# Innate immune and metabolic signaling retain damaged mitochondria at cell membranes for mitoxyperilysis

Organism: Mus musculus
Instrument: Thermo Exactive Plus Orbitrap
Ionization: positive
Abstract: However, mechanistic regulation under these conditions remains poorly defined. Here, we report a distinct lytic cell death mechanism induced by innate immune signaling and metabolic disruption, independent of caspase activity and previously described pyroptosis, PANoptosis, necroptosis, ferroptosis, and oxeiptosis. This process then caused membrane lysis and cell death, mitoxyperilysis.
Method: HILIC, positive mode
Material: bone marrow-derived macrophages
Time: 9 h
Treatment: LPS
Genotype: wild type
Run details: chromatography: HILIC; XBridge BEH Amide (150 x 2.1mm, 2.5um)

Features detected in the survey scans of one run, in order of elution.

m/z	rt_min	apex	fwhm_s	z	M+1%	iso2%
323.318	10.21	4.1e5	23	-	-	-
242.042	10.21	3.8e5	60	-	-	-
124.076	10.21	3.0e5	51	-	-	-
267.144	10.21	2.3e5	39	-	-	-
731.604	10.25	2.6e6	14	1	46	-
538.350	10.25	5.8e5	9	-	-	-
729.588	10.25	4.9e5	14	-	-	-
753.584	10.25	3.6e5	12	-	-	-
332.330	10.29	1.8e6	16	1	24	-
717.588	10.29	1.1e6	14	1	47	-
61.040	10.33	3.3e6	35	-	-	-
783.512	10.33	2.2e6	16	1	48	32
270.315	10.33	1.3e6	25	1	22	-
125.000	10.33	1.2e6	16	-	-	-
428.372	10.33	1.1e6	12	-	-	-
726.056	10.33	8.5e5	9	-	-	-
761.624	10.33	7.0e5	12	1	50	-
841.470	10.33	5.9e5	16	1	49	64
723.539	10.33	5.2e5	12	1	46	-
479.324	10.33	4.9e5	12	-	-	-
754.533	10.33	4.9e5	9	-	-	-
741.528	10.33	3.3e5	9	-	-	-
463.329	10.33	3.2e5	12	-	-	-
784.015	10.33	3.1e5	9	-	-	-
216.195	10.33	2.6e5	32	-	-	-
426.357	10.37	3.5e6	12	1	34	-
123.079	10.37	2.1e6	12	-	-	-
304.299	10.37	1.3e6	14	1	22	-
81.045	10.37	6.9e5	7	-	-	-
297.278	10.37	2.4e5	74	-	-	-
481.339	10.37	2.3e5	9	-	-	-
187.144	10.41	3.3e6	14	1	10	-
711.538	10.41	5.2e5	12	1	59	-
71.085	10.41	3.8e5	37	-	-	-
227.194	10.41	3.4e5	60	-	-	-
697.523	10.44	1.2e6	12	1	37	-
376.189	10.44	4.4e5	14	-	-	-
281.785	10.44	2.9e5	9	-	-	-
293.190	10.44	2.6e5	21	-	-	-
278.185	10.48	8.7e5	28	2	43	-
329.158	10.48	4.5e5	236	-	-	-
434.338	10.48	3.5e5	9	-	-	-
555.362	10.48	3.0e5	23	-	-	-
379.380	10.48	2.7e5	25	-	-	-
398.325	10.52	1.3e6	12	-	-	-
240.045	10.52	1.2e6	56	1	11	-
254.823	10.52	9.8e5	18	-	-	-
242.184	10.52	8.2e5	18	-	-	-
342.335	10.52	3.6e5	12	-	-	-
372.737	10.52	3.6e5	16	-	-	-
347.960	10.52	2.4e5	49	-	-	-
370.740	10.52	2.3e5	9	-	-	-
336.313	10.56	1.8e6	16	1	18	26
508.375	10.56	5.6e5	12	-	-	-
240.268	10.56	5.1e5	44	-	-	-
113.034	10.56	4.3e5	12	-	-	-
190.053	10.56	3.1e5	32	-	-	-
836.539	10.60	1.6e6	16	-	-	-
242.382	10.60	7.6e5	18	-	-	-
858.521	10.60	4.7e5	14	-	-	-
141.102	10.60	3.1e5	28	-	-	-
838.556	10.64	7.9e5	11	1	50	-
834.523	10.64	5.7e5	14	-	-	-
494.360	10.64	4.7e5	16	-	-	-
506.360	10.64	3.6e5	16	-	-	-
717.551	10.64	3.5e5	9	-	-	-
706.592	10.67	2.5e6	9	-	-	-
568.338	10.67	1.6e6	9	-	-	-
251.077	10.67	1.1e6	30	-	-	-
119.085	10.67	9.1e5	25	-	-	-
814.557	10.67	9.1e5	16	1	37	-
810.523	10.67	8.1e5	41	-	-	-
811.666	10.67	7.5e5	14	1	61	-
570.354	10.67	6.2e5	16	-	-	-
194.081	10.67	5.1e5	21	-	-	-
326.377	10.67	4.6e5	9	-	-	-
256.299	10.67	4.1e5	34	-	-	-
808.509	10.67	2.5e5	27	-	-	-
164.139	10.67	2.5e5	164	-	-	-
625.517	10.71	3.3e6	11	1	51	-
480.344	10.71	3.3e6	9	-	-	-
544.339	10.71	3.2e6	9	1	31	-
787.666	10.71	2.9e6	30	1	45	11
785.650	10.71	2.5e6	12	1	51	-
788.540	10.71	2.1e6	46	1	52	-
887.561	10.71	1.8e6	14	1	52	21
137.046	10.71	1.5e6	42	-	-	-
759.634	10.71	1.3e6	11	1	39	-
214.334	10.71	8.8e5	11	-	-	-
799.665	10.71	8.3e5	12	1	44	-
651.533	10.71	6.3e5	9	-	-	-
729.588	10.71	5.2e5	9	-	-	-
85.101	10.71	4.9e5	37	-	-	-
313.154	10.71	4.7e5	18	-	-	-
653.549	10.71	4.0e5	9	-	-	-
719.566	10.71	3.5e5	14	-	-	-
192.138	10.71	3.2e5	76	-	-	-
786.525	10.71	3.0e5	56	-	-	-
170.190	10.71	2.5e5	21	-	-	-
176.074	10.71	2.3e5	109	-	-	-
215.250	10.75	3.1e6	11	1	16	-
717.588	10.75	1.9e6	14	1	42	-
135.080	10.75	1.0e6	14	-	-	-
552.402	10.75	1.0e6	9	-	-	-
148.112	10.75	7.2e5	16	-	-	-
360.361	10.75	7.1e5	11	-	-	-
86.096	10.75	5.8e5	25	-	-	-
420.318	10.75	5.0e5	276	-	-	-
280.185	10.75	4.3e5	14	3	75	-
298.346	10.75	4.0e5	11	-	-	-
125.000	10.79	1.8e6	14	-	-	-
629.549	10.79	1.7e6	18	1	43	-
599.502	10.79	1.6e6	11	1	37	-
486.295	10.79	1.6e6	9	-	-	-
477.490	10.79	1.4e6	14	1	34	23
550.386	10.79	1.4e6	9	-	-	-
214.336	10.79	9.0e5	9	-	-	-
452.312	10.79	8.3e5	11	-	-	-
881.511	10.79	6.0e5	7	-	-	-
811.526	10.79	3.5e5	51	-	-	-
212.237	10.79	3.2e5	37	-	-	-
309.285	10.79	3.0e5	28	-	-	-
214.220	10.79	3.0e5	23	-	-	-
332.330	10.83	2.9e6	11	1	24	-
520.339	10.83	2.3e6	11	1	30	-
71.085	10.83	1.4e6	34	-	-	-
118.086	10.83	1.2e6	72	-	-	-
337.333	10.83	9.3e5	30	-	-	-
322.297	10.83	7.0e5	30	-	-	-
760.509	10.83	5.5e5	30	1	61	-
761.624	10.83	5.2e5	9	-	-	-
569.342	10.83	4.8e5	16	-	-	-
229.266	10.83	4.2e5	14	-	-	-
505.521	10.83	3.5e5	16	-	-	-
548.370	10.83	3.5e5	16	-	-	-
876.555	10.83	3.3e5	9	-	-	-
806.489	10.83	3.0e5	44	-	-	-
344.214	10.83	2.8e5	102	-	-	-
178.122	10.83	2.6e5	58	-	-	-
339.330	10.83	2.6e5	28	-	-	-
883.527	10.83	2.6e5	16	-	-	-
324.294	10.83	2.4e5	28	-	-	-
546.353	10.86	3.5e6	9	1	26	-
400.341	10.86	2.8e6	9	-	-	-
460.279	10.86	2.5e6	9	-	-	-
304.299	10.86	2.0e6	11	1	24	-
763.528	10.86	1.7e6	44	-	-	-
880.587	10.86	1.6e6	14	1	45	23
502.292	10.86	1.3e6	9	-	-	-
601.518	10.86	1.1e6	14	1	41	-
242.385	10.86	3.5e5	27	-	-	-
124.087	10.90	2.9e6	7	-	-	-
123.079	10.90	1.8e6	11	-	-	-
521.534	10.90	1.3e6	11	-	-	-
885.544	10.90	1.2e6	25	1	56	-
212.175	10.90	9.5e5	62	-	-	-
863.561	10.90	8.8e5	16	1	58	-
545.341	10.90	5.8e5	11	-	-	-
631.565	10.90	3.1e5	18	-	-	-
878.572	10.90	3.0e5	11	-	-	-
575.502	10.94	1.8e6	11	1	45	-
734.494	10.94	1.0e6	35	1	48	-
784.506	10.94	9.4e5	56	-	-	-
269.138	10.94	5.8e5	344	-	-	-
580.407	10.94	5.7e5	7	-	-	-
294.266	10.94	5.5e5	16	-	-	-
340.393	10.94	4.0e5	21	-	-	-
294.136	10.94	3.4e5	61	-	-	-
346.309	10.94	2.6e5	14	-	-	-
605.550	10.98	2.9e6	21	1	36	11
510.391	10.98	2.9e6	9	-	-	-
812.539	10.98	1.5e6	86	1	49	-
859.527	10.98	1.2e6	11	1	40	-
278.185	10.98	1.1e6	14	2	47	-
837.544	10.98	1.1e6	16	-	-	-
309.302	10.98	1.0e6	16	-	-	-
854.571	10.98	7.6e5	11	1	45	-
449.459	10.98	4.7e5	16	-	-	-
835.528	10.98	4.3e5	18	-	-	-
591.534	10.98	4.3e5	14	-	-	-
776.540	10.98	3.9e5	44	1	46	-
764.529	10.98	3.9e5	35	-	-	-
311.299	10.98	2.6e5	23	-	-	-
756.475	10.98	2.5e5	39	-	-	-
181.108	10.98	2.3e5	19	-	-	-
119.085	11.02	1.3e6	16	-	-	-
372.310	11.02	1.2e6	9	-	-	-
508.339	11.02	1.1e6	11	1	31	-
549.487	11.02	8.0e5	11	-	-	-
815.697	11.02	5.8e5	44	1	79	-
310.279	11.02	4.3e5	30	-	-	-
555.363	11.02	4.0e5	14	-	-	-
184.169	11.02	3.2e5	37	-	-	-
394.517	11.02	2.6e5	14	-	-	-
504.305	11.05	3.1e6	9	-	-	-
308.282	11.05	1.4e6	32	-	-	-
282.119	11.05	6.7e5	25	-	-	-
526.288	11.05	6.0e5	16	-	-	-
155.154	11.05	5.1e5	21	-	-	-
736.511	11.05	4.7e5	65	1	62	-
191.143	11.05	4.1e5	18	-	-	-
708.478	11.05	2.6e5	26	-	-	-
502.290	11.09	1.3e6	9	-	-	-
516.305	11.09	4.8e5	14	-	-	-
551.503	11.09	4.8e5	12	-	-	-
245.149	11.09	4.2e5	14	-	-	-
311.105	11.09	2.6e5	16	-	-	-
99.092	11.09	2.5e5	30	-	-	-
480.344	11.13	1.0e6	12	-	-	-
466.328	11.17	2.7e6	9	1	26	-
198.160	11.17	9.6e5	153	-	-	-
144.065	11.17	6.7e5	28	-	-	-
161.092	11.17	5.1e5	14	-	-	-
478.292	11.17	4.3e5	12	-	-	-
136.022	11.17	3.2e5	211	-	-	-
185.159	11.17	2.6e5	61	-	-	-
476.274	11.21	1.3e6	9	-	-	-
270.315	11.21	1.2e6	16	1	24	-
520.339	11.21	8.5e5	14	-	-	-
490.290	11.21	5.1e5	7	-	-	-
246.159	11.21	2.5e5	16	-	-	-
546.353	11.25	9.7e5	7	-	-	-
452.276	11.25	5.7e5	9	-	-	-
123.079	11.25	5.2e5	12	-	-	-
147.076	11.25	2.8e5	14	-	-	-
430.388	11.25	2.6e5	9	-	-	-
81.045	11.25	2.6e5	19	-	-	-
460.279	11.29	1.2e6	9	-	-	-
363.288	11.29	1.2e6	12	1	28	-
274.273	11.29	4.2e5	12	-	-	-
645.300	11.29	4.0e5	12	-	-	-
286.200	11.29	3.6e5	19	-	-	-
365.304	11.29	3.2e5	9	-	-	-
137.046	11.33	1.5e6	33	-	-	-
510.355	11.33	1.0e6	7	-	-	-
402.357	11.33	3.1e5	12	-	-	-
210.185	11.33	2.5e5	39	-	-	-
546.280	11.33	2.2e5	26	-	-	-
361.273	11.37	2.2e6	10	-	-	-
508.375	11.37	1.8e6	10	-	-	-
518.321	11.37	1.6e6	10	-	-	-
643.283	11.37	8.7e5	10	-	-	-
243.182	11.37	3.1e5	21	-	-	-
286.310	11.41	3.1e6	12	1	19	-
621.300	11.41	1.2e6	12	1	29	-
581.307	11.41	5.1e5	12	-	-	-
192.069	11.41	3.5e5	19	-	-	-
230.709	11.41	2.6e5	12	-	-	-
240.089	11.41	2.6e5	17	-	-	-
252.108	11.45	2.7e6	24	1	11	-
482.359	11.45	2.3e6	10	1	23	-
194.154	11.45	1.2e6	14	-	-	-
504.305	11.45	8.9e5	10	-	-	-
284.294	11.45	7.8e5	17	-	-	-
186.221	11.45	5.8e5	28	-	-	-
481.311	11.49	5.7e5	10	-	-	-
256.820	11.49	4.7e5	120	-	-	-
298.273	11.49	4.2e5	14	-	-	-
337.273	11.49	3.0e5	12	-	-	-
272.294	11.49	2.4e5	10	-	-	-
468.307	11.53	3.0e6	10	1	23	-
526.313	11.53	2.9e6	24	1	24	-
548.295	11.53	7.2e5	21	1	28	-
524.297	11.53	7.0e5	31	-	-	-
286.273	11.53	3.6e5	14	-	-	-
192.051	11.53	2.4e5	33	-	-	-
454.292	11.57	2.7e6	10	1	22	-
228.232	11.57	1.0e6	12	-	-	-
324.263	11.57	9.6e5	14	-	-	-
169.133	11.57	8.2e5	14	-	-	-
476.274	11.57	4.6e5	12	-	-	-
267.206	11.57	4.4e5	12	-	-	-
313.273	11.57	3.2e5	12	-	-	-
272.258	11.57	3.1e5	12	-	-	-
254.247	11.57	2.3e5	10	-	-	-
130.086	11.61	2.5e6	35	1	6	-
122.081	11.61	3.2e5	54	-	-	-
381.187	11.65	2.4e6	14	1	17	-
137.064	11.65	5.4e5	21	-	-	-
151.061	11.65	4.7e5	28	-	-	-
230.247	11.65	3.2e5	26	-	-	-
168.126	11.65	2.8e5	56	-	-	-
311.257	11.65	2.8e5	12	-	-	-
430.959	11.65	2.3e5	9	-	-	-
137.059	11.65	2.3e5	12	-	-	-
601.333	11.68	3.2e6	12	1	28	-
91.054	11.68	1.6e6	12	-	-	-
341.304	11.68	1.5e6	12	1	26	-
645.296	11.68	9.0e5	9	-	-	-
182.190	11.68	4.7e5	19	-	-	-
498.282	11.68	4.2e5	21	-	-	-
565.312	11.68	3.4e5	9	-	-	-
337.141	11.68	2.3e5	79	-	-	-
140.082	11.68	2.3e5	42	-	-	-
124.087	11.72	1.7e6	9	-	-	-
85.076	11.72	1.0e6	14	-	-	-
123.079	11.72	9.3e5	7	-	-	-
297.289	11.72	5.6e5	9	-	-	-
244.226	11.72	4.2e5	19	-	-	-
98.071	11.72	3.4e5	16	-	-	-
273.216	11.72	3.2e5	16	-	-	-
122.071	11.72	2.8e5	28	-	-	-
338.279	11.76	2.2e6	9	-	-	-
281.221	11.76	1.8e6	9	-	-	-
621.299	11.76	1.6e6	14	1	31	-
599.318	11.76	1.2e6	14	1	34	-
137.003	11.76	8.7e5	9	-	-	-
205.154	11.76	4.3e5	12	-	-	-
272.099	11.76	3.3e5	12	-	-	-
164.139	11.76	3.2e5	51	-	-	-
179.106	11.76	2.7e5	14	-	-	-
226.180	11.80	2.8e6	12	-	-	-
267.058	11.80	2.4e6	25	1	9	-
245.076	11.80	2.2e6	25	1	10	-
313.154	11.80	1.3e6	23	1	22	-
556.395	11.80	1.1e6	9	-	-	-
587.354	11.80	9.2e5	12	1	36	-
190.159	11.80	5.5e5	9	-	-	-
504.347	11.80	3.5e5	14	-	-	-
569.307	11.80	2.4e5	9	-	-	-
336.567	11.80	2.3e5	12	-	-	-
456.125	11.84	1.6e6	16	1	20	-
273.083	11.84	1.3e6	19	1	13	-
110.035	11.84	4.7e5	16	-	-	-
585.338	11.88	1.0e6	12	-	-	-
137.088	11.88	8.7e5	19	-	-	-
174.149	11.88	5.1e5	9	-	-	-
137.062	11.88	3.6e5	16	-	-	-
128.107	11.88	3.5e5	16	-	-	-
210.135	11.92	2.1e6	23	1	9	-
555.291	11.92	1.1e6	14	-	-	-
106.086	11.92	5.5e5	9	-	-	-
595.284	11.92	5.0e5	12	-	-	-
139.046	11.92	4.1e5	19	-	-	-
573.302	11.92	4.0e5	9	-	-	-
137.029	11.92	3.5e5	21	-	-	-
258.817	11.92	2.7e5	68	-	-	-
119.035	11.95	1.0e6	21	-	-	-
341.294	11.95	4.8e5	9	-	-	-
371.314	11.95	3.7e5	302	-	-	-
156.138	11.95	2.6e5	23	-	-	-
195.099	11.99	2.6e6	23	-	-	-
295.065	11.99	1.8e6	9	-	-	-
170.096	11.99	9.9e5	358	-	-	-
196.169	11.99	9.0e5	9	-	-	-
175.001	11.99	5.9e5	14	-	-	-
86.060	11.99	5.8e5	28	-	-	-
208.169	11.99	5.4e5	11	-	-	-
253.191	11.99	4.4e5	11	-	-	-
137.087	11.99	4.0e5	23	-	-	-
156.065	11.99	3.8e5	30	-	-	-
181.009	11.99	3.8e5	19	-	-	-
243.206	11.99	3.4e5	9	-	-	-
146.081	11.99	2.9e5	23	-	-	-
69.033	11.99	2.7e5	21	-	-	-
352.164	11.99	2.6e5	25	-	-	-
60.064	11.99	2.3e5	37	-	-	-
250.104	12.03	2.6e6	9	-	-	-
184.144	12.03	1.4e6	82	-	-	-
161.092	12.03	9.0e5	14	-	-	-
325.016	12.03	8.5e5	23	-	-	-
265.104	12.03	7.8e5	21	-	-	-
187.126	12.03	7.3e5	399	-	-	-
559.322	12.03	6.7e5	11	-	-	-
144.065	12.03	6.6e5	16	-	-	-
268.058	12.03	6.5e5	16	-	-	-
129.102	12.03	6.1e5	42	-	-	-
254.088	12.03	6.1e5	19	-	-	-
133.049	12.03	4.8e5	35	-	-	-
149.023	12.03	4.2e5	311	-	-	-
290.001	12.03	4.1e5	54	-	-	-
156.149	12.03	2.7e5	40	-	-	-
104.107	12.03	2.6e5	21	-	-	-
282.082	12.03	2.5e5	21	-	-	-
347.960	12.03	2.4e5	82	-	-	-
327.013	12.03	2.4e5	21	-	-	-
101.096	12.07	2.8e6	358	-	-	-
248.064	12.07	1.8e6	9	-	-	-
269.185	12.07	9.6e5	9	-	-	-
108.074	12.07	8.3e5	394	-	-	-
226.191	12.07	7.7e5	16	-	-	-
161.117	12.07	7.1e5	344	-	-	-
268.216	12.07	5.5e5	7	-	-	-
101.071	12.07	5.4e5	32	-	-	-
136.022	12.07	3.6e5	174	-	-	-
289.121	12.07	2.4e5	26	-	-	-
339.140	12.11	2.4e6	19	-	-	-
140.143	12.11	2.3e6	12	-	-	-
268.220	12.11	1.3e6	23	-	-	-
367.171	12.11	1.2e6	14	-	-	-
284.134	12.11	7.1e5	26	-	-	-
69.033	12.11	6.4e5	19	-	-	-
257.189	12.11	5.2e5	304	-	-	-
73.076	12.11	4.5e5	33	-	-	-
187.155	12.11	3.9e5	19	-	-	-
139.002	12.11	3.7e5	188	-	-	-
135.053	12.11	3.5e5	21	-	-	-
111.055	12.11	3.4e5	77	-	-	-
250.061	12.11	3.3e5	30	-	-	-
200.175	12.11	2.9e5	12	-	-	-
